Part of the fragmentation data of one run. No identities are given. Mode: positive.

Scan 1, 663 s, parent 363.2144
| M/Z | INTENSITY |
| ----- | ----- |
| 121.1323 | 1097 |
| 241.2212 | 833 |
| 249.2515 | 847 |
| 251.2383 | 750 |
| 267.2383 | 2627 |
| 269.2431 | 1364 |
| 279.2306 | 765 |
| 281.2529 | 1567 |
| 291.2787 | 1733 |
| 297.2672 | 2219 |
| 309.2858 | 5981 |
| 315.3052 | 848 |
| 327.3070 | 10000 |
| 345.3170 | 5430 |

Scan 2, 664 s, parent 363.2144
| M/Z | INTENSITY |
| ----- | ----- |
| 121.1233 | 1039 |
| 241.1910 | 704 |
| 249.2380 | 761 |
| 263.2884 | 660 |
| 267.2931 | 2810 |
| 269.2610 | 1652 |
| 279.2913 | 727 |
| 281.2543 | 1508 |
| 291.2714 | 1681 |
| 297.2982 | 2321 |
| 309.2964 | 6323 |
| 315.2850 | 714 |
| 327.3151 | 10000 |
| 345.3266 | 6152 |

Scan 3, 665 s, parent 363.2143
| M/Z | INTENSITY |
| ----- | ----- |
| 121.0995 | 1274 |
| 241.2119 | 914 |
| 249.2359 | 906 |
| 251.1929 | 737 |
| 267.2680 | 3081 |
| 269.2780 | 1675 |
| 279.2336 | 781 |
| 281.2476 | 1620 |
| 291.2632 | 1857 |
| 297.2982 | 1920 |
| 309.2809 | 6436 |
| 315.3012 | 848 |
| 327.2596 | 10000 |
| 345.2711 | 5762 |

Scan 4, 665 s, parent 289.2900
| M/Z | INTENSITY |
| ----- | ----- |
| 88.1150 | 2764 |
| 89.1149 | 309 |
| 106.1333 | 10000 |
| 107.1236 | 960 |
| 271.3347 | 965 |

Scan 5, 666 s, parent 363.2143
| M/Z | INTENSITY |
| ----- | ----- |
| 121.1376 | 1027 |
| 241.2464 | 814 |
| 249.2719 | 771 |
| 251.2521 | 822 |
| 267.2627 | 2563 |
| 269.2568 | 1409 |
| 279.2880 | 839 |
| 281.2633 | 1530 |
| 291.2831 | 1569 |
| 297.2916 | 1990 |
| 309.3054 | 6143 |
| 315.2953 | 721 |
| 327.3085 | 10000 |
| 345.2819 | 5928 |

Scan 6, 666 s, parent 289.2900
| M/Z | INTENSITY |
| ----- | ----- |
| 88.1068 | 2917 |
| 106.1309 | 10000 |
| 107.0898 | 998 |
| 244.3060 | 396 |

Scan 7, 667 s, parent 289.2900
| M/Z | INTENSITY |
| ----- | ----- |
| 107.1136 | 10000 |
| 243.2380 | 373 |
| 257.1742 | 420 |
| 272.2180 | 307 |

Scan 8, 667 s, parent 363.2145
| M/Z | INTENSITY |
| ----- | ----- |
| 121.1128 | 1029 |
| 241.2090 | 687 |
| 249.2309 | 845 |
| 267.2195 | 2998 |
| 269.2487 | 1447 |
| 279.2721 | 867 |
| 281.2414 | 1572 |
| 291.2513 | 1758 |
| 297.2672 | 2097 |
| 299.3055 | 603 |
| 309.2802 | 5688 |
| 315.3098 | 739 |
| 327.2707 | 10000 |
| 345.3002 | 5542 |

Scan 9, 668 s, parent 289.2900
| M/Z | INTENSITY |
| ----- | ----- |
| 88.1085 | 3389 |
| 89.1059 | 350 |
| 106.1308 | 10000 |
| 107.1093 | 1065 |

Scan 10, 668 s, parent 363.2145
| M/Z | INTENSITY |
| ----- | ----- |
| 121.1257 | 1216 |
| 241.2279 | 853 |
| 249.2727 | 806 |
| 251.2582 | 817 |
| 267.2756 | 2817 |
| 269.2696 | 1654 |
| 279.2614 | 877 |
| 281.2842 | 1559 |
| 291.2712 | 1644 |
| 297.3266 | 2178 |
| 309.3219 | 6284 |
| 315.3033 | 740 |
| 327.3046 | 10000 |
| 345.3168 | 5742 |

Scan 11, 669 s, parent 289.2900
| M/Z | INTENSITY |
| ----- | ----- |
| 88.1179 | 3555 |
| 102.1405 | 1503 |
| 106.1067 | 10000 |
| 107.1003 | 625 |
| 271.3267 | 2832 |

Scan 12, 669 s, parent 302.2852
| M/Z | INTENSITY |
| ----- | ----- |
| 104.1050 | 1414 |
| 131.1316 | 748 |
| 132.1022 | 4353 |
| 155.1312 | 464 |
| 158.1687 | 429 |
| 173.1639 | 1245 |
| 183.1380 | 2036 |
| 201.1690 | 10000 |
| 202.1397 | 3730 |
| 219.1786 | 413 |
| 228.2627 | 861 |
| 241.2929 | 433 |
| 246.2862 | 1639 |
| 285.2473 | 4924 |

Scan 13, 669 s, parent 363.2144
| M/Z | INTENSITY |
| ----- | ----- |
| 121.0931 | 1152 |
| 241.1919 | 805 |
| 249.2217 | 1024 |
| 251.2963 | 812 |
| 267.2186 | 3008 |
| 269.2576 | 1671 |
| 279.2408 | 726 |
| 281.2641 | 1707 |
| 291.2133 | 1575 |
| 297.2531 | 2372 |
| 309.2545 | 6284 |
| 315.2532 | 730 |
| 327.2711 | 10000 |
| 345.2561 | 6309 |

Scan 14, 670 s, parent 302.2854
| M/Z | INTENSITY |
| ----- | ----- |
| 103.0910 | 553 |
| 104.0901 | 1730 |
| 131.1435 | 814 |
| 132.1145 | 5283 |
| 150.0756 | 448 |
| 158.1509 | 612 |
| 173.1357 | 1243 |
| 183.1456 | 2437 |
| 201.1340 | 10000 |
| 202.1562 | 4167 |
| 228.2584 | 1112 |
| 240.2389 | 475 |
| 246.2623 | 1926 |
| 285.2199 | 4204 |

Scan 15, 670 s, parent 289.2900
| M/Z | INTENSITY |
| ----- | ----- |
| 86.0867 | 307 |
| 102.1375 | 10000 |
| 103.1412 | 929 |
| 107.1172 | 6870 |
| 202.2206 | 360 |
| 226.2758 | 1299 |
| 257.1264 | 423 |

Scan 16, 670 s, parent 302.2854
| M/Z | INTENSITY |
| ----- | ----- |
| 103.1337 | 762 |
| 104.1429 | 2025 |
| 131.1582 | 1312 |
| 132.1353 | 6226 |
| 150.1354 | 560 |
| 158.2031 | 855 |
| 173.1663 | 1351 |
| 176.1489 | 760 |
| 183.1868 | 1937 |
| 201.2137 | 10000 |
| 202.1750 | 4180 |
| 228.2727 | 781 |
| 246.2986 | 1631 |
| 285.3151 | 3064 |

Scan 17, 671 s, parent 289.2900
| M/Z | INTENSITY |
| ----- | ----- |
| 112.0771 | 2274 |
| 141.1689 | 1912 |
| 174.0981 | 2114 |
| 183.1563 | 1895 |
| 187.0457 | 2949 |
| 199.2300 | 4507 |
| 201.1832 | 10000 |
| 207.1928 | 1505 |
| 224.9879 | 2455 |
| 233.1689 | 4424 |
| 247.2962 | 2871 |
| 257.1202 | 6865 |
| 259.2260 | 3896 |
| 260.1700 | 4480 |

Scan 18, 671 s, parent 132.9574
| M/Z | INTENSITY |
| ----- | ----- |
| 87.0704 | 792 |
| 88.9961 | 8350 |
| 90.0444 | 306 |
| 91.1128 | 615 |
| 93.0918 | 393 |
| 101.0570 | 6694 |
| 105.1234 | 10000 |

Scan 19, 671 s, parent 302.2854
| M/Z | INTENSITY |
| ----- | ----- |
| 103.0488 | 986 |
| 104.0974 | 2800 |
| 131.1329 | 1648 |
| 132.0851 | 7539 |
| 150.0919 | 574 |
| 155.1174 | 517 |
| 158.1378 | 1200 |
| 173.1632 | 1140 |
| 176.0829 | 739 |
| 183.1675 | 2229 |
| 201.1424 | 10000 |
| 202.1429 | 4199 |
| 246.2882 | 1691 |
| 285.2571 | 2761 |

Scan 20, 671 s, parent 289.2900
| M/Z | INTENSITY |
| ----- | ----- |
| 107.1217 | 10000 |
| 189.1981 | 624 |
| 214.2230 | 464 |
| 257.1492 | 703 |
| 259.2879 | 393 |
| 261.2573 | 387 |

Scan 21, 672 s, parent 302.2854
| M/Z | INTENSITY |
| ----- | ----- |
| 103.0876 | 928 |
| 104.1086 | 2852 |
| 131.1505 | 2158 |
| 132.1110 | 7964 |
| 150.0844 | 629 |
| 158.1577 | 1334 |
| 173.1441 | 1171 |
| 176.1717 | 754 |
| 183.1777 | 2432 |
| 201.1704 | 10000 |
| 202.1501 | 4199 |
| 228.2728 | 899 |
| 246.2823 | 1927 |
| 285.2969 | 2595 |

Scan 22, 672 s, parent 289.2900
| M/Z | INTENSITY |
| ----- | ----- |
| 107.1306 | 10000 |
| 118.0647 | 370 |
| 189.2324 | 352 |
| 215.2681 | 498 |
| 243.2969 | 538 |
| 257.0912 | 327 |
| 261.2527 | 372 |
| 272.2344 | 503 |

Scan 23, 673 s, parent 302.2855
| M/Z | INTENSITY |
| ----- | ----- |
| 103.1172 | 953 |
| 104.0791 | 2815 |
| 131.0965 | 1714 |
| 132.0940 | 7773 |
| 150.1204 | 667 |
| 158.1377 | 1110 |
| 173.1554 | 1100 |
| 176.1666 | 840 |
| 183.1614 | 1947 |
| 201.1324 | 10000 |
| 202.1606 | 4048 |
| 228.2508 | 968 |
| 246.2696 | 1565 |
| 285.2390 | 2280 |

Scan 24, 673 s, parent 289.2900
| M/Z | INTENSITY |
| ----- | ----- |
| 89.1270 | 10000 |
| 103.1350 | 3687 |
| 119.1282 | 1700 |
| 132.1346 | 453 |
| 144.1479 | 736 |
| 173.2158 | 606 |
| 188.2266 | 1616 |
| 229.2195 | 543 |
| 233.1739 | 899 |
| 242.2552 | 522 |
| 243.1993 | 1241 |
| 257.2290 | 1523 |
| 261.1360 | 1151 |
| 272.2238 | 1567 |

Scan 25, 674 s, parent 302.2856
| M/Z | INTENSITY |
| ----- | ----- |
| 103.1025 | 1087 |
| 104.0947 | 2793 |
| 131.0983 | 1775 |
| 132.0992 | 8184 |
| 150.0883 | 713 |
| 155.1324 | 531 |
| 158.1415 | 1153 |
| 173.1331 | 1355 |
| 176.1493 | 994 |
| 183.1495 | 2025 |
| 201.1585 | 10000 |
| 202.1437 | 4241 |
| 246.2870 | 1860 |
| 285.2655 | 1912 |

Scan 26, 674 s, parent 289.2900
| M/Z | INTENSITY |
| ----- | ----- |
| 106.1326 | 10000 |
| 107.1452 | 573 |

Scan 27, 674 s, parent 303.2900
| M/Z | INTENSITY |
| ----- | ----- |
| 131.1618 | 2418 |
| 132.1438 | 10000 |
| 133.1361 | 995 |
| 150.1411 | 809 |
| 158.1987 | 1627 |
| 173.1641 | 1113 |
| 176.1992 | 1144 |
| 183.1756 | 1938 |
| 184.1708 | 518 |
| 201.1879 | 8398 |
| 202.1689 | 5034 |
| 203.1661 | 565 |
| 228.2751 | 769 |
| 246.2979 | 1300 |

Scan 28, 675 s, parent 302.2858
| M/Z | INTENSITY |
| ----- | ----- |
| 103.0780 | 1066 |
| 104.0615 | 2725 |
| 131.0621 | 1940 |
| 132.0909 | 8335 |
| 150.0718 | 688 |
| 158.1447 | 1252 |
| 173.0871 | 1193 |
| 176.1460 | 1072 |
| 183.1363 | 1979 |
| 201.1336 | 10000 |
| 202.1159 | 4138 |
| 228.2028 | 983 |
| 246.2428 | 1760 |
| 285.2574 | 1671 |

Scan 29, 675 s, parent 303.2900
| M/Z | INTENSITY |
| ----- | ----- |
| 131.1687 | 2590 |
| 132.1426 | 10000 |
| 133.1150 | 1248 |
| 150.1559 | 720 |
| 158.2059 | 1570 |
| 173.1855 | 927 |
| 176.1975 | 1078 |
| 183.1838 | 1725 |
| 184.1702 | 656 |
| 201.1829 | 7812 |
| 202.1835 | 4937 |
| 203.1724 | 909 |
| 228.2729 | 671 |
| 246.3041 | 1316 |

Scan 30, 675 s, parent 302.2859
| M/Z | INTENSITY |
| ----- | ----- |
| 103.1096 | 1069 |
| 104.0994 | 2761 |
| 131.1161 | 1956 |
| 132.1057 | 7871 |
| 150.0625 | 699 |
| 158.1779 | 1089 |
| 173.1148 | 1219 |
| 176.1635 | 944 |
| 183.1670 | 2202 |
| 201.1711 | 10000 |
| 202.1488 | 4385 |
| 228.2299 | 887 |
| 246.2859 | 1619 |
| 285.2673 | 1692 |

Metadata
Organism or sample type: Homo sapiens
Instrument: LTQ Orbitrap Velos (Thermo Scientific)
Material: maternal plasma
Title: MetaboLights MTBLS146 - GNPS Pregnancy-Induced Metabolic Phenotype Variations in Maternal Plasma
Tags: Homo sapiens
Repository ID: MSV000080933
